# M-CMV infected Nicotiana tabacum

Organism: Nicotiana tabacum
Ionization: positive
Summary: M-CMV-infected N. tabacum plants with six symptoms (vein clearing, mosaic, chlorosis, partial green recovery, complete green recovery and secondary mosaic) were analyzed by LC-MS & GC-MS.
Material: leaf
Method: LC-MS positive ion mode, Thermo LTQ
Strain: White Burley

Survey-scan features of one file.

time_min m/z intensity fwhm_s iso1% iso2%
6.24 740.6 2.2e4 6 - -
6.24 841.5 2.1e4 5 83 -
6.24 837.2 1.9e4 3 - -
6.24 846.6 1.8e4 5 69 -
6.24 685.7 1.6e4 2 - -
6.24 824.7 1.5e4 8 - -
6.24 970.3 1.3e4 4 - -
6.24 924.6 1.3e4 4 - -
6.24 866.7 1.3e4 9 - -
6.24 793.8 1.2e4 7 - -
6.24 192.3 1.2e4 3 - -
6.24 781.6 1.2e4 8 79 -
6.24 816.9 1.1e4 5 - -
6.24 674.6 1.1e4 5 - -
6.24 813.3 1.0e4 4 - -
6.25 883.1 3.1e4 3 - -
6.25 902.8 1.9e4 9 - -
6.25 654.5 1.9e4 5 - -
6.25 852.5 1.7e4 4 - -
6.25 950.8 1.5e4 7 - -
6.25 952.6 1.3e4 8 - -
6.25 960.8 1.1e4 5 - -
6.25 196.1 1.1e4 4 - -
6.26 836.4 1.7e4 5 - -
6.26 767.8 1.1e4 4 - -
6.26 979.7 1.7e4 5 - -
6.26 317.4 1.3e4 4 - -
6.26 681.7 1.1e4 10 - -
6.27 917.5 3.2e4 9 - -
6.27 845.5 2.9e4 4 - -
6.27 909.9 2.1e4 3 - -
6.27 637.7 2.1e4 5 - -
6.27 632.5 1.9e4 4 - -
6.27 958.5 1.7e4 5 - -
6.27 664.5 1.4e4 10 - -
6.27 659.7 1.4e4 3 - -
6.27 640.5 1.2e4 5 49 -
6.28 885.8 5.5e4 10 87 -
6.28 638.5 3.8e4 3 48 -
6.28 141.1 2.8e4 7 - -
6.28 839.8 1.8e4 6 - -
6.28 741.6 1.2e4 5 - -
6.28 822.4 1.2e4 3 - -
6.28 991.9 1.2e4 4 - -
6.28 826.7 1.2e4 5 - -
6.28 239.2 1.1e4 17 - -
6.29 953.9 4.0e4 3 51 -
6.29 840.5 2.5e4 6 - -
6.29 768.6 2.2e4 5 - -
6.29 810.3 1.9e4 3 73 -
6.29 784.5 1.7e4 6 - -
6.29 948.3 1.6e4 2 84 -
6.29 605.9 1.2e4 10 - -
6.29 385.5 1.1e4 3 - -
6.29 836.7 1.1e4 3 - -
6.29 760.5 1.0e4 7 - -
6.30 882.3 6.3e4 3 34 -
6.30 862.9 2.7e4 3 - -
6.30 903.5 1.4e4 3 - -
6.30 603.7 1.2e4 2 - -
6.31 601.2 1.7e4 3 34 -
6.32 93.0 5.0e4 17 - -
6.32 187.0 4.2e4 15 - -
6.32 203.1 3.8e4 17 - -
6.32 207.1 1.4e4 11 - -
6.32 359.2 1.1e4 5 - -
6.33 200.9 4.1e4 10 - -
6.33 139.0 3.3e4 8 - -
6.33 324.3 1.3e4 6 - -
6.33 233.1 1.2e4 13 - -
6.33 202.1 2.6e4 23 - -
6.34 125.0 2.0e4 25 - -
6.38 204.1 4.5e4 23 - -
6.38 94.1 1.3e4 24 - -
6.38 286.3 1.3e4 7 - -
6.38 298.0 1.1e4 7 - -
6.39 184.1 3.2e4 32 - -
6.39 303.5 2.3e4 7 - -
6.39 232.1 1.4e4 15 - -
6.40 295.1 2.8e4 12 - -
6.42 196.9 4.0e4 25 - -
6.42 105.9 3.7e4 19 - -
6.42 209.2 1.6e4 28 - -
6.43 200.1 2.8e4 33 - -
6.43 194.0 2.1e4 22 - -
6.43 296.0 1.8e4 7 - -
6.44 189.1 1.1e4 25 - -
6.45 186.1 5.2e4 29 - -
6.45 84.0 5.2e4 23 - -
6.45 193.2 1.4e4 13 - -
6.46 188.0 2.1e4 20 - -
6.46 80.2 1.0e4 23 - -
6.48 213.0 2.0e4 7 - -
6.49 212.1 1.3e4 27 - -
6.52 309.1 1.1e4 18 - -
6.55 310.1 1.3e4 12 - -
6.56 165.0 2.3e4 35 - -
6.64 303.5 1.6e4 9 - -
6.72 210.0 2.6e4 30 - -
6.78 303.5 1.2e4 5 - -
